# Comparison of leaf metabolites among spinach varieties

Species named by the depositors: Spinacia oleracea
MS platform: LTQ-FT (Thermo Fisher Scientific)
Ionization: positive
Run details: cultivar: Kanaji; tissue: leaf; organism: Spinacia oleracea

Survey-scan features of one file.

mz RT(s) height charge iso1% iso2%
582.276 1121 4.1e4 - - -
633.823 1121 3.7e4 - - -
634.425 1121 3.5e4 - - -
522.030 1121 3.4e4 - - -
792.028 1121 3.3e4 - - -
269.812 1121 2.7e4 - - -
359.750 1121 2.6e4 - - -
269.809 1121 2.1e4 - - -
359.744 1121 1.6e4 - - -
391.284 1121 1.3e4 - - -
142.097 1123 3.0e4 - - -
378.040 1123 1.8e4 - - -
215.851 1123 1.7e4 - - -
236.184 1128 3.0e4 - - -
521.201 1130 3.5e4 - - -
540.946 1130 3.0e4 - - -
556.239 1130 2.4e4 - - -
469.353 1130 1.2e4 - - -
1118.721 1132 2.2e4 - - -
378.030 1132 1.3e4 - - -
1102.701 1134 1.1e4 - - -
810.399 1134 1.0e4 - - -
609.217 1136 2.2e4 - - -
302.123 1138 3.5e4 - - -
788.297 1138 2.0e4 - - -
1119.726 1141 1.5e4 - - -
612.207 1141 1.0e4 - - -
810.433 1141 7.9e3 - - -
377.041 1143 4.0e4 - - -
536.197 1143 3.3e4 - - -
376.032 1143 1.2e4 - - -
224.185 1145 2.2e4 - - -
376.042 1145 1.8e4 - - -
381.035 1147 1.1e4 - - -
143.118 1147 8.2e3 - - -
790.149 1149 3.2e4 - - -
434.595 1149 2.6e4 - - -
142.097 1151 3.1e4 - - -
500.355 1157 4.4e4 - - -
1000.754 1157 4.2e4 3 128 -
1495.722 1157 3.9e4 - - -
1000.941 1157 3.0e4 - - -
609.263 1159 2.2e4 - - -
810.878 1159 1.6e4 - - -
142.097 1163 2.4e4 - - -
391.284 1169 1.1e4 - - -
266.233 1173 3.6e4 - - -
249.206 1173 1.5e4 - - -
609.263 1173 1.3e4 - - -
381.035 1173 1.1e4 - - -
446.165 1175 1.7e4 - - -
224.185 1175 1.6e4 - - -
198.185 1175 1.4e4 - - -
411.128 1177 1.4e4 - - -
1118.722 1180 2.8e4 1 64 30
307.121 1182 9.3e3 - - -
540.612 1184 3.0e4 - - -
235.179 1184 2.1e4 - - -
811.919 1184 1.8e4 - - -
810.450 1184 4.1e3 - - -
142.097 1190 2.4e4 - - -
224.185 1190 1.8e4 - - -
609.264 1190 1.5e4 - - -
1141.325 1193 3.5e4 - - -
951.663 1193 2.2e4 - - -
324.207 1195 7.6e3 - - -
610.305 1195 7.4e3 - - -
609.300 1200 9.4e3 - - -
441.603 1202 3.7e4 2 39 -
142.097 1202 3.6e4 - - -
347.076 1202 2.6e4 - - -
431.192 1202 2.4e4 - - -
378.029 1202 1.5e4 - - -
188.019 1202 1.1e4 - - -
401.595 1204 2.5e4 - - -
249.206 1204 2.0e4 - - -
421.089 1204 1.2e4 - - -
394.329 1204 1.0e4 - - -
143.118 1204 8.8e3 - - -
236.184 1209 2.9e4 - - -
328.590 1209 2.1e4 - - -
378.042 1209 1.4e4 - - -
294.264 1209 7.8e3 - - -
734.253 1215 2.2e4 - - -
983.032 1217 1.9e4 - - -
810.399 1217 1.2e4 - - -
607.265 1217 5.5e3 - - -
610.211 1220 1.3e4 - - -
391.284 1220 1.0e4 - - -
536.270 1222 2.1e4 - - -
607.185 1222 1.5e4 - - -
376.031 1222 1.3e4 - - -
425.092 1225 4.7e4 - - -
445.134 1225 2.9e4 - - -
833.235 1225 1.6e4 - - -
950.329 1225 1.6e4 - - -
609.300 1225 4.8e3 - - -
751.215 1227 1.6e4 - - -
142.098 1229 2.1e4 - - -
471.113 1229 1.9e4 - - -
488.140 1229 1.7e4 - - -
394.318 1229 1.1e4 - - -
608.187 1229 5.8e3 - - -
656.218 1231 3.4e4 - - -
378.042 1231 6.3e3 - - -
266.232 1234 4.5e4 - - -
769.276 1236 2.3e4 - - -
884.397 1238 3.4e4 2 146 -
519.244 1238 1.3e4 - - -
195.087 1238 5.8e3 - - -
236.184 1240 2.6e4 - - -
679.228 1240 2.3e4 - - -
376.042 1240 1.9e4 - - -
610.270 1240 1.7e4 1 53 -
412.217 1242 4.3e4 - - -
743.166 1242 2.3e4 - - -
593.244 1242 1.9e4 - - -
609.299 1242 9.8e3 - - -
488.176 1244 2.4e4 - - -
1009.282 1248 3.9e4 1 58 -
471.149 1248 3.9e4 - - -
376.033 1248 2.3e4 - - -
493.191 1248 1.8e4 - - -
810.433 1248 8.3e3 2 73 -
811.383 1248 8.1e3 - - -
142.097 1250 2.3e4 - - -
509.092 1250 2.2e4 - - -
267.236 1250 8.5e3 - - -
294.264 1250 6.0e3 - - -
656.218 1252 3.5e4 - - -
540.612 1252 3.4e4 - - -
753.450 1252 3.1e4 - - -
425.092 1254 2.4e4 - - -
249.206 1254 1.9e4 - - -
541.281 1254 9.2e3 - - -
188.019 1254 6.9e3 - - -
501.160 1256 4.3e4 - - -
518.186 1256 4.2e4 - - -
378.030 1256 2.2e4 - - -
236.179 1256 3.3e3 - - -
143.118 1258 7.8e3 - - -
324.207 1258 7.2e3 - - -
266.228 1258 5.3e3 - - -
380.023 1258 3.6e3 - - -
142.097 1261 2.6e4 - - -
218.102 1261 2.3e4 - - -
1059.490 1263 1.5e4 - - -
627.155 1265 2.8e4 - - -
376.042 1265 1.6e4 - - -
493.316 1268 3.9e4 - - -
394.322 1268 7.7e3 - - -
811.919 1270 1.9e4 - - -
810.433 1272 7.9e3 - - -
198.185 1275 1.4e4 - - -
994.689 1277 4.3e4 - - -
375.581 1279 2.3e4 2 67 -
688.210 1279 1.6e4 - - -
1358.388 1281 4.6e4 - - -
223.728 1281 2.4e4 - - -
336.086 1281 9.9e3 - - -
671.220 1282 4.0e4 - - -
1137.472 1282 3.7e4 - - -
1036.333 1282 1.1e4 - - -
1131.235 1286 2.7e4 - - -
376.031 1286 1.8e4 - - -
649.214 1289 4.6e4 - - -
142.097 1289 3.2e4 - - -
649.257 1289 2.9e4 - - -
224.185 1289 2.3e4 - - -
377.041 1291 4.0e4 - - -
379.038 1291 3.4e4 - - -
937.120 1293 2.6e4 - - -
925.866 1295 1.9e4 - - -
926.616 1297 3.9e4 - - -
378.042 1297 1.6e4 - - -
1215.398 1299 3.8e4 - - -
672.250 1299 3.6e4 - - -
637.213 1299 3.3e4 - - -
1495.719 1302 1.8e4 - - -
224.185 1302 1.8e4 - - -
1046.990 1302 1.6e4 - - -
143.118 1302 1.2e4 - - -
980.224 1303 1.9e4 - - -
612.208 1303 1.9e4 - - -
610.211 1303 1.3e4 - - -
631.223 1305 3.3e4 - - -
381.035 1305 1.3e4 - - -
492.244 1309 1.3e4 - - -
949.171 1311 2.6e4 - - -
811.919 1311 1.8e4 - - -
810.881 1318 1.4e4 - - -
979.321 1320 3.3e4 1 60 -
451.163 1320 2.1e4 - - -
489.622 1323 3.7e4 - - -
489.629 1323 3.0e4 - - -
142.097 1323 2.8e4 - - -
998.306 1323 1.4e4 - - -
382.029 1323 1.2e4 - - -
188.019 1323 9.6e3 - - -
810.433 1323 8.8e3 - - -
